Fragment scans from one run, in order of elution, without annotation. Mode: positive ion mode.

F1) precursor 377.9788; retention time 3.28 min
<mass>289.009 333.988 307.019 321.000 293.003 301.009 294.941</mass>
<abundance>100.0 18.5 14.1 13.9 5.7 5.5 4.5</abundance>

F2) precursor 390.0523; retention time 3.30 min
<mass>367.036 349.026 321.027 303.040 289.058 280.003 263.042</mass>
<abundance>100.0 58.3 11.6 8.2 7.2 4.3 4.1</abundance>

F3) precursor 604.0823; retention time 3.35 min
<mass>367.036 349.026 572.052 554.044 321.028</mass>
<abundance>100.0 56.3 12.3 10.0 9.4</abundance>

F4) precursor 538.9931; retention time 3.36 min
<mass>492.987 434.999 538.993 421.967 100.022</mass>
<abundance>100.0 65.4 33.9 17.6 12.7</abundance>

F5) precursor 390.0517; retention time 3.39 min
<mass>367.036 349.026 321.028 289.058 303.042 280.005</mass>
<abundance>100.0 58.3 12.2 6.9 6.2 5.0</abundance>

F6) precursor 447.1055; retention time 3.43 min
<mass>415.078 397.067 429.093 208.043 278.029 209.046 447.109 191.035 173.071 190.031 337.083 137.005 206.046 222.058 223.062 277.028 193.032 161.071 192.028 168.009 205.043 112.022 207.039 162.074 225.057 174.074 242.048 207.058 414.070 233.055 243.055 138.009 396.065 224.053 234.058 339.080</mass>
<abundance>100.0 83.3 50.8 37.2 32.0 22.1 19.8 18.4 18.1 16.7 15.6 14.8 14.5 13.9 13.9 13.9 13.7 13.5 13.4 12.0 11.7 11.7 11.4 11.1 11.1 6.5 6.2 6.1 6.1 6.0 5.3 5.1 4.7 4.5 4.4 4.4</abundance>

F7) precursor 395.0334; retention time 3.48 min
<mass>367.036 349.026 321.028 303.038</mass>
<abundance>100.0 55.3 10.2 4.1</abundance>

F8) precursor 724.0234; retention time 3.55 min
<mass>400.969 433.948 168.009 622.975</mass>
<abundance>100.0 28.5 13.8 4.1</abundance>

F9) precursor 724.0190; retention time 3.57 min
<mass>400.968 433.948 168.009 622.978</mass>
<abundance>100.0 27.6 16.4 4.2</abundance>

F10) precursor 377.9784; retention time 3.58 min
<mass>100.021 289.009 307.019 333.988 320.998</mass>
<abundance>100.0 47.2 8.5 7.9 6.6</abundance>

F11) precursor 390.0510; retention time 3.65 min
<mass>367.036 349.025 321.026 289.058 303.040 280.004</mass>
<abundance>100.0 58.8 13.1 8.2 7.0 4.6</abundance>

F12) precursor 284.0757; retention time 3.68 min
<mass>284.076 191.035 193.031 130.049 128.053 102.037 104.033 129.056 131.052 164.036 192.027 165.040 190.032 105.036 103.041 117.041 115.045 183.047 181.050 116.048 224.073 176.090 182.044</mass>
<abundance>100.0 38.3 36.0 31.4 31.1 28.1 27.4 25.7 23.7 18.7 13.8 13.2 12.3 11.0 10.5 3.4 2.7 1.9 1.9 1.8 1.7 1.7 1.6</abundance>

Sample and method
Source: Pseudomonas
Instrument: Q Exactive
Study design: Bioactivity-guided fractionation of a crude Pseudomonas extract. The extract was separated by solid-phase extraction steps and numbered fractions, which were analysed by LC-MS/MS.
Sample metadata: fraction: 7
Title: Fractions Pseudomonas
Tags: Bioactivity guided fractionation
